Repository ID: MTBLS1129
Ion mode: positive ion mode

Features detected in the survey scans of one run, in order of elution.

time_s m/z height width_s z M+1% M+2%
470 265.253 6.5e3 3 - - -
470 540.447 5.2e3 3 1 30 -
470 337.105 4.0e3 37 - - -
470 441.252 3.8e3 2 - - -
470 558.349 2.5e3 4 - - -
470 536.371 6.2e3 3 - - -
470 578.416 4.2e3 21 - - -
471 770.595 3.0e3 2 - - -
471 628.537 2.3e3 19 - - -
471 271.158 2.2e3 7 - - -
471 496.419 3.6e3 3 1 29 -
471 501.376 2.6e3 3 1 42 -
471 363.183 8.5e3 3 - - -
471 796.601 5.3e3 3 - - -
471 365.178 3.7e3 2 - - -
471 351.226 2.6e3 3 - - -
471 69.994 2.6e3 90 - - -
472 354.285 4.8e3 14 - - -
472 573.437 3.0e3 4 1 33 -
472 538.485 2.4e3 3 - - -
472 457.351 4.0e3 3 1 36 -
472 280.098 3.6e3 7 - - -
472 362.237 3.0e3 8 - - -
472 91.505 1.2e4 29 - - -
472 99.513 1.0e4 29 - - -
472 229.139 5.4e3 3 - - -
472 338.346 4.1e3 3 - - -
472 516.384 3.4e3 3 - - -
472 355.068 3.1e3 3 1 31 -
472 836.609 2.2e3 12 - - -
472 559.383 2.1e3 32 - - -
473 539.349 3.5e3 4 - - -
473 438.506 3.4e3 3 - - -
473 371.100 3.3e3 3 1 40 27
473 218.148 2.4e3 4 - - -
473 91.008 2.6e3 30 - - -
473 369.300 2.2e3 4 - - -
473 516.391 4.2e3 2 - - -
473 100.510 4.2e3 32 - - -
473 167.986 3.2e3 19 - - -
473 334.310 3.1e3 6 - - -
475 125.084 9.9e3 14 - - -
475 258.130 2.6e3 5 - - -
475 489.362 7.7e3 84 - - -
475 666.476 5.7e3 10 - - -
475 248.055 2.1e3 2 - - -
475 445.332 3.5e3 5 - - -
476 741.532 6.7e3 34 - - -
476 142.987 5.5e3 37 - - -
476 770.593 3.1e3 7 - - -
476 413.270 7.2e3 3 - - -
476 909.530 2.3e3 2 - - -
476 217.104 7.8e3 16 - - -
476 565.362 5.9e3 2 1 34 -
476 666.483 5.7e3 10 - - -
476 362.243 2.9e3 2 - - -
476 825.481 2.6e3 37 - - -
477 217.107 7.7e3 5 - - -
477 328.319 2.5e3 3 - - -
477 428.335 7.4e3 22 - - -
477 835.668 3.4e3 6 - - -
477 362.237 2.7e3 15 - - -
477 869.548 2.4e3 17 - - -
477 893.558 6.8e3 38 1 46 -
477 104.107 2.6e3 20 - - -
478 140.996 1.2e4 72 - - -
478 143.959 9.1e3 27 - - -
478 472.364 6.9e3 22 1 30 -
478 100.957 5.3e3 106 - - -
478 516.385 4.1e3 6 - - -
478 384.308 2.8e3 21 - - -
478 230.141 2.2e3 2 - - -
478 112.018 2.2e3 33 - - -
478 327.200 2.2e3 27 - - -
478 229.142 6.0e3 12 - - -
478 284.913 3.0e3 3 - - -
478 218.151 2.7e3 6 - - -
478 604.443 2.4e3 9 1 55 -
478 245.099 2.1e3 22 - - -
478 848.544 2.1e3 10 - - -
478 167.986 3.2e3 11 - - -
478 534.391 2.3e3 81 - - -
479 145.954 3.7e3 29 - - -
479 883.502 3.3e3 22 - - -
479 560.415 3.1e3 28 - - -
479 866.529 2.1e3 20 - - -
479 186.981 6.3e3 30 - - -
479 242.282 2.4e3 4 - - -
479 125.086 1.1e4 8 - - -
480 800.545 2.3e3 21 - - -
480 742.534 4.3e3 37 - - -
480 332.336 1.2e4 2 - - -
480 312.329 6.1e3 2 - - -
480 393.218 5.5e3 2 - - -
481 824.552 6.7e3 38 - - -
481 796.594 5.3e3 12 - - -
481 752.536 5.0e3 27 - - -
481 111.021 4.8e3 31 - - -
481 271.158 2.4e3 8 - - -
481 377.242 1.2e4 2 1 19 -
481 389.197 1.1e4 3 1 21 34
481 734.567 1.0e4 65 - - -
481 744.592 7.5e3 20 - - -
481 772.616 7.1e3 50 1 41 -
481 520.376 4.0e3 4 1 35 -
481 813.684 3.3e3 39 - - -
481 718.573 3.3e3 24 1 51 -
481 735.587 2.8e3 30 - - -
481 767.573 2.5e3 15 - - -
481 513.217 2.2e3 3 - - -
481 750.540 4.8e3 41 - - -
481 702.538 4.7e3 6 - - -
481 460.272 2.5e3 34 1 45 -
481 677.550 2.4e3 10 - - -
481 282.281 2.1e3 8 - - -
482 229.139 6.4e3 4 - - -
482 360.323 2.5e3 5 - - -
482 217.107 7.2e3 4 - - -
482 422.301 5.8e3 6 1 21 14
482 166.107 4.3e3 46 - - -
482 757.542 3.0e3 21 - - -
483 698.527 1.3e4 10 - - -
483 343.286 4.6e3 20 - - -
483 578.423 2.1e3 2 - - -
483 882.490 4.8e3 21 - - -
483 445.338 3.8e3 15 - - -
484 229.142 6.3e3 5 - - -
484 242.282 2.0e3 2 - - -
484 770.609 3.9e3 3 - - -
485 744.581 7.2e3 3 - - -
485 578.416 2.3e3 33 - - -
485 184.073 1.1e4 58 - - -
485 799.542 7.9e3 33 - - -
485 774.611 4.8e3 51 - - -
485 745.594 3.6e3 47 - - -
485 437.188 2.9e3 3 - - -
485 699.524 2.4e3 3 - - -
485 666.479 5.7e3 14 - - -
485 836.605 2.7e3 8 - - -
485 707.596 2.4e3 16 - - -
485 271.151 2.1e3 4 - - -
486 770.594 4.4e3 9 - - -
486 877.573 2.6e3 15 1 71 32
486 700.529 2.1e3 30 - - -
486 851.556 1.1e4 21 - - -
486 868.544 1.0e4 38 1 22 -
486 833.584 6.7e3 27 - - -
486 626.394 4.4e3 24 1 22 -
486 752.526 4.3e3 4 - - -
486 757.554 4.1e3 5 - - -
486 729.582 4.1e3 30 1 54 23
486 466.534 3.3e3 3 1 35 -
486 848.542 2.9e3 13 - - -
486 840.522 2.5e3 25 1 62 44
486 104.106 2.3e3 12 - - -
486 922.481 2.0e3 26 - - -
486 835.663 4.1e3 15 - - -
486 793.548 2.9e3 22 - - -
486 242.285 2.2e3 3 - - -
486 706.589 1.2e4 36 - - -
486 795.601 4.5e3 25 - - -
486 400.304 3.8e3 57 - - -
486 218.151 3.0e3 15 - - -
487 445.335 3.8e3 4 - - -
487 744.590 7.0e3 19 - - -
487 836.609 2.7e3 11 - - -
488 301.076 5.8e3 54 - - -
488 764.546 2.1e3 18 - - -
489 818.598 2.3e3 26 - - -
489 794.598 1.2e4 29 - - -
489 766.569 1.1e4 20 1 34 -
489 807.569 8.0e3 19 - - -
489 494.317 7.8e3 77 1 17 -
489 834.594 7.1e3 27 - - -
489 876.568 6.8e3 18 1 49 -
489 339.182 4.9e3 3 - - -
489 740.552 3.0e3 9 - - -
489 828.551 2.4e3 6 1 31 -
489 667.480 2.2e3 7 - - -
489 804.549 8.4e3 15 1 35 -
489 380.209 7.9e3 3 1 22 35
489 796.595 6.3e3 5 - - -
489 582.369 5.6e3 67 1 23 -
489 265.253 5.2e3 3 1 20 -
489 236.070 5.0e3 5 - - -
489 220.023 4.3e3 20 1 17 -
489 816.585 4.1e3 23 - - -
489 792.583 2.8e3 13 - - -
489 627.536 2.6e3 8 1 44 -
489 852.559 2.6e3 22 1 34 -
489 158.154 2.5e3 112 - - -
490 702.552 9.0e3 17 - - -
490 445.331 3.8e3 3 - - -
491 554.463 2.2e3 3 1 32 -
491 271.158 2.4e3 6 - - -
492 757.542 3.6e3 6 - - -
492 421.229 2.2e3 6 - - -
492 354.285 6.3e3 54 1 23 -
492 293.285 4.1e3 3 1 20 -
492 399.254 2.7e3 9 - - -
